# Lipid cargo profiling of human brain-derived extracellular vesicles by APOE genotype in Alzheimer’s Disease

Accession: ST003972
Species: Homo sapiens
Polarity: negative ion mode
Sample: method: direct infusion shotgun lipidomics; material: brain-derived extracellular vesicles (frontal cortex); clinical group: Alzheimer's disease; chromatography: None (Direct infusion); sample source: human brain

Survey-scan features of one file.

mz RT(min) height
807.538 2.00 1.6e5
772.553 2.00 1.5e5
751.550 2.00 1.3e5
762.568 2.00 1.1e5
856.538 2.00 8.9e4
742.541 2.01 1.9e5
766.574 2.09 2.8e5
863.660 2.09 2.4e5
699.982 2.09 1.2e5
918.671 2.09 1.0e5
723.481 2.17 9.4e4
877.675 2.17 9.0e4
844.565 2.17 7.7e4
726.503 2.18 2.2e5
699.480 2.18 1.3e5
724.488 2.19 1.5e5
556.319 2.19 1.3e5
659.552 2.25 7.9e4
634.338 2.26 9.5e4
792.535 2.29 1.2e5
916.523 2.33 8.8e4
674.269 2.47 2.7e5
795.553 2.55 9.4e5
673.265 2.55 7.5e5
759.520 2.55 2.6e5
973.787 2.55 1.9e5
578.276 2.55 1.8e5
680.512 2.55 1.7e5
766.541 2.55 1.5e5
655.509 2.55 1.5e5
941.808 2.55 1.4e5
816.539 2.55 1.2e5
698.288 2.55 1.0e5
774.967 2.55 9.4e4
701.533 2.55 7.9e4
808.529 2.56 7.6e4
671.269 2.57 2.5e6
824.578 2.57 1.0e5
708.439 2.57 9.8e4
608.287 2.57 8.0e4
796.545 2.58 5.8e5
932.526 2.58 1.1e5
727.494 2.59 8.1e4
797.550 2.68 2.8e5
889.674 2.68 8.0e4
862.638 2.68 7.6e4
769.537 2.69 3.3e5
700.530 2.80 1.9e5
598.499 2.81 2.8e5
599.502 2.87 1.2e5
760.553 2.87 8.0e4
658.240 2.87 7.6e4
972.837 2.90 2.9e5
766.518 2.90 2.5e5
754.944 2.95 3.2e5
636.958 2.95 2.0e5
852.941 2.95 1.6e5
818.957 2.95 1.3e5
952.935 2.95 1.3e5
676.444 2.96 1.1e5
550.950 2.96 8.2e4
624.956 2.97 6.4e5
567.952 2.97 5.4e5
608.954 2.97 3.4e5
724.950 2.97 2.7e5
691.948 2.97 2.0e5
990.928 2.97 1.7e5
760.444 2.97 1.6e5
859.936 2.97 1.6e5
918.668 2.97 1.2e5
909.932 2.97 1.1e5
804.958 2.97 8.7e4
809.434 2.97 8.5e4
576.956 2.97 5.6e5
650.945 2.97 1.6e5
791.943 2.97 1.6e5
941.926 2.97 1.2e5
604.969 2.97 9.4e4
775.937 2.98 3.9e5
676.950 2.98 2.6e5
756.939 2.98 2.0e5
840.938 2.98 1.8e5
774.945 2.98 1.6e5
570.950 2.98 1.1e5
749.535 2.98 9.5e4
684.947 2.98 9.4e4
588.496 2.98 8.7e4
659.552 2.98 8.4e4
901.548 2.98 7.8e4
700.941 2.99 9.4e4
574.959 3.01 7.0e5
659.949 3.01 6.5e5
580.965 3.01 6.0e5
680.959 3.01 3.6e5
558.957 3.01 3.5e5
600.947 3.01 2.3e5
856.933 3.01 1.9e5
658.953 3.01 1.8e5
710.448 3.01 1.6e5
656.961 3.01 1.3e5
568.453 3.01 1.3e5
609.952 3.02 9.6e5
590.953 3.02 5.9e5
690.947 3.02 5.1e5
640.950 3.02 4.6e5
654.950 3.02 4.4e5
674.953 3.02 3.4e5
575.949 3.02 3.2e5
858.930 3.02 2.4e5
890.935 3.02 2.3e5
693.447 3.02 2.3e5
572.963 3.02 2.1e5
752.947 3.02 2.0e5
556.968 3.02 2.0e5
586.961 3.02 1.9e5
876.434 3.02 1.7e5
726.442 3.02 1.7e5
620.947 3.02 1.7e5
668.965 3.02 1.6e5
806.936 3.02 1.6e5
620.963 3.02 1.6e5
656.946 3.02 1.3e5
772.951 3.02 1.3e5
820.952 3.02 1.3e5
884.949 3.02 1.2e5
602.973 3.02 1.2e5
600.977 3.02 9.4e4
654.966 3.02 9.2e4
957.928 3.02 8.6e4
702.967 3.02 8.4e4
645.914 3.02 7.7e4
646.958 3.02 7.7e4
577.457 3.04 1.7e5
626.447 3.04 1.2e5
810.442 3.04 1.1e5
708.940 3.04 1.1e5
698.975 3.04 9.8e4
830.951 3.04 8.8e4
750.938 3.04 8.7e4
710.953 3.04 8.6e4
728.908 3.04 8.4e4
630.962 3.04 3.6e5
790.941 3.04 3.4e5
720.942 3.04 3.1e5
588.957 3.04 2.5e5
809.940 3.04 2.5e5
641.950 3.04 2.4e5
610.453 3.04 2.2e5
638.955 3.04 2.1e5
606.965 3.04 1.9e5
776.439 3.04 1.8e5
956.926 3.04 1.6e5
934.946 3.04 1.5e5
886.925 3.04 1.2e5
770.955 3.04 1.0e5
706.959 3.04 9.2e4
559.459 3.04 9.0e4
780.954 3.05 1.9e5
738.949 3.05 1.6e5
625.957 3.05 1.2e5
816.538 3.05 1.1e5
760.554 3.05 9.7e4
796.517 3.05 9.6e4
576.450 3.05 7.8e4
742.942 3.06 5.4e5
725.940 3.06 4.1e5
958.923 3.06 2.7e5
870.931 3.06 2.1e5
634.950 3.06 1.9e5
730.956 3.06 1.8e5
672.957 3.06 1.7e5
750.547 3.06 1.7e5
601.954 3.06 1.4e5
826.437 3.06 1.3e5
670.961 3.06 1.3e5
868.954 3.06 1.3e5
727.549 3.06 1.2e5
902.938 3.06 1.2e5
924.937 3.06 1.2e5
744.558 3.06 1.2e5
844.611 3.06 1.0e5
584.965 3.06 9.8e4
723.499 3.06 7.9e4
592.951 3.07 9.2e5
626.953 3.07 4.0e5
740.945 3.07 3.1e5
593.452 3.07 2.8e5
854.937 3.07 2.5e5
808.933 3.07 2.4e5
688.952 3.07 2.4e5
954.930 3.07 2.3e5
551.957 3.07 2.1e5
618.968 3.07 1.9e5
970.925 3.07 1.9e5
743.444 3.07 1.8e5
568.971 3.07 1.7e5
758.936 3.07 1.7e5
986.920 3.07 1.6e5
824.942 3.07 1.6e5
906.930 3.07 1.6e5
